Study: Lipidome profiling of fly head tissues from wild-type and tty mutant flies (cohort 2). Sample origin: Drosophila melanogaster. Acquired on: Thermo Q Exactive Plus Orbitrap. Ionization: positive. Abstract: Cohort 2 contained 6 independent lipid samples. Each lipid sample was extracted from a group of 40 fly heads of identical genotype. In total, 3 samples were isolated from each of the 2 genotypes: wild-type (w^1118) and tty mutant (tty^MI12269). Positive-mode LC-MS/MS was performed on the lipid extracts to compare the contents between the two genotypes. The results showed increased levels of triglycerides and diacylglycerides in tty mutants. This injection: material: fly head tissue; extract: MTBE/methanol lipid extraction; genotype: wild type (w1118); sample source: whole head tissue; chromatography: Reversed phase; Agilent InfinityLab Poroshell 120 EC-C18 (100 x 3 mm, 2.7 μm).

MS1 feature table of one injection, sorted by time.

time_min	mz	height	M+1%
13.06	677.494	5.9e5	-
13.06	860.537	3.7e5	63
13.06	553.638	2.9e5	-
13.06	745.004	1.9e5	-
13.06	560.501	1.5e5	-
13.07	679.539	3.4e5	-
13.08	598.503	3.7e5	-
13.08	951.676	1.3e5	-
13.09	794.508	8.6e5	-
13.09	528.453	2.0e5	-
13.09	547.375	1.8e5	-
13.09	509.419	1.6e5	-
13.09	648.911	1.6e5	-
13.09	891.353	1.6e5	-
13.09	597.487	1.3e5	-
13.10	515.449	4.2e5	-
13.10	491.409	4.2e5	39
13.10	520.405	3.2e5	-
13.10	554.477	1.9e5	-
13.10	573.459	1.4e5	-
13.10	649.527	1.3e5	-
13.11	768.045	2.8e5	-
13.11	758.470	5.5e5	-
13.11	758.014	2.0e5	-
13.12	746.558	7.8e5	-
13.12	435.344	2.6e5	-
13.12	869.371	2.4e5	-
13.12	815.561	1.6e5	-
13.12	802.613	1.4e5	-
13.13	780.539	1.2e6	-
13.13	514.446	1.1e6	-
13.13	519.401	8.2e5	-
13.13	792.044	5.9e5	-
13.13	397.346	1.9e5	-
13.13	710.916	1.9e5	-
13.13	595.941	1.5e5	-
13.13	764.562	1.3e5	-
13.13	678.496	1.3e5	-
13.14	781.053	2.9e5	-
13.14	1152.743	1.5e5	-
13.15	760.627	6.2e5	49
13.15	737.640	3.6e5	-
13.15	791.541	3.4e5	-
13.15	430.388	3.4e5	-
13.15	814.558	2.8e5	-
13.15	771.020	1.6e5	-
13.15	747.563	1.4e5	-
13.15	497.419	1.3e5	-
13.16	820.523	6.5e5	57
13.16	786.580	4.1e5	-
13.16	752.462	3.7e5	51
13.16	794.061	3.2e5	-
13.16	479.409	3.1e5	42
13.16	699.484	2.6e5	-
13.16	516.425	2.4e5	39
13.16	1015.813	1.9e5	-
13.16	742.581	1.8e5	-
13.16	520.487	1.7e5	-
13.16	1003.812	1.6e5	60
13.16	748.631	1.5e5	-
13.16	525.373	1.4e5	-
13.17	520.508	5.1e5	46
13.17	805.051	3.8e5	-
13.17	725.491	2.3e5	-
13.17	520.495	2.2e5	55
13.17	573.466	1.9e5	-
13.17	741.655	1.5e5	-
13.17	749.634	1.3e5	-
13.17	759.472	2.9e5	-
13.17	887.557	1.8e5	-
13.17	762.648	1.4e5	-
13.18	379.335	9.8e5	36
13.18	780.044	3.2e5	-
13.18	793.555	3.1e5	65
13.18	801.610	2.6e5	-
13.18	689.558	2.3e5	-
13.18	686.473	2.0e5	-
13.18	1135.717	1.6e5	-
13.19	523.375	1.2e6	36
13.19	530.477	9.0e5	39
13.19	791.561	5.1e5	-
13.19	552.461	3.7e5	-
13.19	705.490	3.4e5	-
13.19	573.487	3.0e5	41
13.19	771.512	2.2e5	-
13.19	746.012	2.1e5	-
13.19	815.626	2.1e5	57
13.19	1016.816	1.4e5	-
13.20	572.524	5.1e5	41
13.20	682.560	4.3e5	47
13.20	886.553	3.5e5	-
13.20	586.540	1.6e5	-
13.20	813.543	1.4e5	-
13.20	431.392	1.4e5	-
13.21	836.537	2.9e5	35
13.21	651.343	2.4e5	36
13.21	556.529	2.1e5	-
13.21	756.044	2.0e5	-
13.21	511.491	1.7e5	-
13.21	819.656	1.6e5	-
13.22	664.490	1.1e6	-
13.22	790.559	1.1e6	-
13.22	740.652	5.2e5	-
13.22	769.535	3.9e5	-
13.22	674.530	3.6e5	-
13.22	1161.732	2.2e5	-
13.22	589.404	2.2e5	-
13.22	691.537	1.9e5	53
13.22	797.586	1.8e5	-
13.22	557.417	1.7e5	-
13.22	666.496	1.5e5	-
13.22	867.615	1.4e5	-
13.23	770.508	3.9e5	-
13.23	505.455	2.8e5	-
13.23	487.377	2.8e5	-
13.23	755.036	2.2e5	-
13.23	833.673	1.7e5	-
13.23	690.561	1.5e5	-
13.23	410.761	1.4e5	-
13.24	510.487	4.7e5	-
13.24	961.803	2.9e5	-
13.24	600.490	2.0e5	-
13.24	812.540	2.0e5	-
13.24	492.477	1.9e5	-
13.24	724.488	2.7e5	-
13.24	744.045	2.0e5	-
13.25	703.509	1.0e6	17
13.25	469.415	7.9e5	15
13.25	827.625	5.9e5	-
13.25	939.820	5.5e5	-
13.25	792.548	4.4e5	-
13.25	772.574	3.4e5	-
13.26	784.484	5.0e5	52
13.26	778.477	4.9e5	50
13.26	665.493	4.5e5	-
13.26	769.052	3.6e5	-
13.26	956.847	1.7e5	-
13.26	430.887	1.3e5	-
13.27	673.526	6.3e5	-
13.27	941.827	1.4e5	-
13.28	796.583	5.4e5	-
13.28	703.537	3.0e5	51
13.28	624.519	2.1e5	-
13.29	540.461	4.9e5	-
13.29	643.297	3.1e5	-
13.29	724.527	2.5e5	-
13.29	962.805	2.3e5	-
13.29	731.586	2.2e5	-
13.29	778.307	1.8e5	-
13.30	759.019	2.4e5	-
13.30	1017.828	4.8e5	61
13.30	828.629	2.7e5	-
13.30	544.457	2.5e5	-
13.30	792.629	1.8e5	-
13.31	549.487	5.8e5	-
13.31	549.391	4.3e5	-
13.31	841.641	4.3e5	63
13.31	599.503	3.9e5	51
13.31	765.512	3.2e5	-
13.31	556.493	3.1e5	-
13.31	728.462	2.7e5	48
13.31	694.518	2.2e5	-
13.31	368.388	2.0e5	-
13.31	686.528	1.7e5	-
13.31	552.534	1.4e5	-
13.31	601.481	1.4e5	-
13.31	599.543	1.3e5	-
13.32	646.257	8.3e5	27
13.32	940.824	4.8e5	-
13.32	777.609	3.3e5	46
13.32	535.424	3.1e5	-
13.32	495.431	2.4e5	-
13.32	534.487	2.4e5	39
13.32	541.465	2.3e5	-
13.32	863.557	2.0e5	-
13.32	772.027	1.6e5	-
13.32	1044.847	1.5e5	-
13.32	418.425	1.5e5	-
13.32	599.470	1.4e5	-
13.33	768.266	1.1e6	34
13.33	744.533	3.8e5	-
13.33	599.488	2.9e5	-
13.33	550.475	1.8e5	-
13.33	542.441	1.6e5	-
13.34	763.310	9.3e5	32
13.34	730.582	4.7e5	-
13.34	703.590	4.1e5	-
13.34	757.054	3.5e5	-
13.34	598.540	2.8e5	-
13.34	806.341	1.7e5	-
13.35	685.526	3.5e5	-
13.35	665.549	3.3e5	-
13.35	751.506	2.9e5	-
13.35	734.469	2.3e5	-
13.35	747.021	2.1e5	-
13.35	1043.844	1.7e5	-
13.36	724.571	4.6e5	42
13.36	791.625	3.4e5	-
13.37	729.525	1.2e6	-
13.37	693.515	1.1e6	-
13.37	770.061	9.2e5	-
13.37	782.059	3.1e5	-
13.37	784.511	2.7e5	-
13.37	771.526	2.4e5	-
13.37	550.490	2.3e5	-
13.37	549.473	2.2e5	-
13.37	860.692	1.8e5	-
13.37	499.435	1.8e5	-
13.37	704.593	1.7e5	-
13.37	575.469	1.5e5	-
13.37	530.468	1.1e6	18
13.37	702.588	7.7e5	-
13.37	352.238	3.5e5	-
13.37	845.673	3.0e5	-
13.37	816.573	3.0e5	-
13.37	398.761	2.2e5	-
13.37	768.043	2.2e5	-
13.37	1178.758	2.0e5	-
13.37	600.518	1.6e5	-
13.37	578.477	1.6e5	-
13.37	747.523	1.5e5	-
13.37	759.231	1.5e5	-
13.37	784.240	1.3e5	-
13.38	511.435	9.5e5	31
13.38	796.524	8.2e5	-
13.38	768.550	5.0e5	-
13.39	781.052	4.8e5	-
13.39	707.569	1.9e5	-
13.40	769.558	1.1e6	-
13.40	521.417	3.7e5	-
13.41	517.465	7.0e5	18
13.41	578.659	6.4e5	38
13.41	859.689	4.8e5	-
13.41	797.528	4.5e5	-
13.41	539.161	4.2e5	52
13.41	678.506	3.7e5	43
13.41	564.534	3.7e5	-
13.41	714.587	2.9e5	-
13.41	746.519	2.6e5	-
13.41	677.548	2.5e5	-
13.41	750.503	2.5e5	-
13.41	817.576	1.9e5	-
13.41	1187.748	1.9e5	-
13.41	816.622	1.9e5	-
13.41	846.677	1.8e5	-
13.41	550.394	1.7e5	-
13.42	697.524	2.0e5	-
13.43	522.420	1.4e5	-
13.43	576.494	3.2e5	-
13.43	482.428	3.0e5	-
13.43	757.330	2.8e5	-
13.43	805.321	1.7e5	-
13.43	703.565	1.5e5	-
13.44	701.558	9.9e5	-
13.44	676.546	9.1e5	-
13.44	710.528	6.7e5	-
13.44	752.606	5.9e5	-
13.44	862.553	4.9e5	-
13.44	760.485	4.7e5	62
13.44	576.484	2.7e5	-
13.44	549.460	2.5e5	50
13.44	533.883	1.6e5	-
13.44	757.905	1.4e5	-
13.45	669.532	2.6e5	-
13.45	715.591	1.4e5	-
13.46	554.513	1.1e6	37
13.46	481.424	8.9e5	-
13.46	575.503	7.1e5	49
13.46	783.068	4.7e5	-
13.46	731.569	4.2e5	-
13.46	794.059	3.4e5	-
13.46	756.621	2.2e5	-
13.46	823.542	1.9e5	-
13.46	717.130	1.3e5	-
13.47	709.524	9.7e5	-
13.47	756.325	7.8e5	-
13.47	817.641	7.5e5	-
13.47	536.503	4.6e5	-
13.47	560.436	4.2e5	-
13.47	760.028	3.2e5	-
13.47	575.477	3.0e5	-
13.47	554.425	1.4e5	-
13.47	575.406	1.4e5	-
13.47	891.658	1.3e5	-
13.47	460.362	1.3e5	-
13.48	311.257	5.6e5	28
13.48	754.476	4.8e5	49
13.48	888.569	1.8e5	-
13.48	337.273	1.3e5	-
13.49	723.511	1.7e5	-
13.49	755.618	8.8e5	-
13.49	519.440	7.4e5	-
13.49	775.594	6.8e5	51
13.49	713.559	4.2e5	53
13.49	818.644	3.7e5	-
13.49	537.506	2.3e5	-
13.49	709.579	1.6e5	-
13.50	804.628	4.5e5	-
13.50	575.488	3.7e5	-
13.50	767.583	3.5e5	47
13.50	809.575	2.2e5	-
13.50	566.477	1.6e5	-
13.51	772.534	2.8e5	-
13.52	773.351	2.7e5	-
13.52	520.444	2.7e5	-
13.52	1178.759	1.3e5	-
13.53	559.432	1.1e6	-
13.53	518.493	9.8e5	-
13.53	803.625	7.6e5	-
13.53	726.586	5.7e5	-
13.53	788.595	4.1e5	-
13.53	702.563	4.1e5	-
13.53	670.534	1.8e5	-
13.53	558.472	1.4e5	-
13.54	766.579	4.8e5	-
13.54	822.540	3.4e5	-
13.54	722.508	3.1e5	-
13.54	796.591	1.6e5	-
13.56	702.533	4.6e5	-
13.56	726.503	3.7e5	-
13.56	795.570	3.1e5	-
13.56	708.575	2.8e5	-
13.56	711.565	1.8e5	-
13.56	582.508	1.8e5	-
13.56	773.036	1.7e5	-
13.56	885.704	1.5e5	-
13.56	677.559	1.3e5	-
13.56	770.612	8.6e5	-
13.56	519.496	4.0e5	-
13.56	746.603	3.4e5	-
13.56	575.478	2.8e5	57
13.56	626.534	2.1e5	-
13.56	568.556	2.0e5	-
13.56	781.496	2.0e5	-
13.56	537.451	1.9e5	-
13.57	507.440	2.7e5	48
13.59	846.278	9.3e5	-
13.60	737.578	5.1e5	-
13.60	830.645	3.7e5	-
13.60	556.529	2.2e5	53
13.60	767.527	2.0e5	-
13.60	602.506	2.0e5	-
13.60	811.602	1.4e5	-
13.61	863.305	2.2e5	-
13.62	843.657	5.6e5	-
13.62	771.068	1.4e5	-
13.62	567.553	9.9e5	-
13.62	829.641	6.9e5	-
13.62	676.527	6.7e5	-
13.62	548.540	6.2e5	-
13.62	771.616	5.2e5	-
13.62	780.493	4.1e5	-
13.62	786.500	3.4e5	-
13.62	847.282	3.0e5	-
13.62	631.512	2.9e5	-
13.62	790.677	2.8e5	51
13.62	582.499	2.1e5	-
13.62	810.599	2.1e5	-
13.62	777.667	1.6e5	-
13.62	482.456	1.3e5	-
13.63	753.522	3.1e5	-
13.63	746.613	2.6e5	-
13.64	726.542	5.7e5	37
13.64	601.518	4.9e5	38
13.65	794.566	6.2e5	-
13.65	798.599	5.2e5	46
13.65	600.555	4.7e5	-
13.65	679.374	4.0e5	36
13.65	844.660	3.3e5	-
13.65	776.662	2.8e5	-
13.65	677.530	2.6e5	-
13.65	601.503	2.4e5	-
13.65	784.075	1.9e5	-
13.65	548.515	1.5e5	-
13.65	868.260	1.3e5	-
13.66	747.616	2.3e5	-
13.66	602.496	1.8e5	-
13.66	1187.749	1.6e5	-
13.66	430.888	1.3e5	-
13.68	692.522	1.2e6	-
13.68	558.509	5.4e5	43
13.68	745.601	3.9e5	-
13.68	864.569	1.6e5	-
13.68	458.420	1.1e6	-
13.68	581.496	9.2e5	-
13.68	1048.879	5.5e5	-
13.68	750.586	3.9e5	41
13.68	798.539	3.7e5	-
13.68	625.623	2.0e5	-
13.68	693.570	2.0e5	-
13.68	598.452	1.6e5	-
13.68	792.595	1.6e5	-
13.68	626.628	1.6e5	-
13.68	635.464	1.6e5	-
13.69	463.375	2.1e5	-
13.69	1072.943	1.6e5	76
13.69	694.527	1.4e5	-
13.70	441.393	1.5e5	-
13.70	760.300	1.4e5	-
13.71	544.457	1.0e6	40
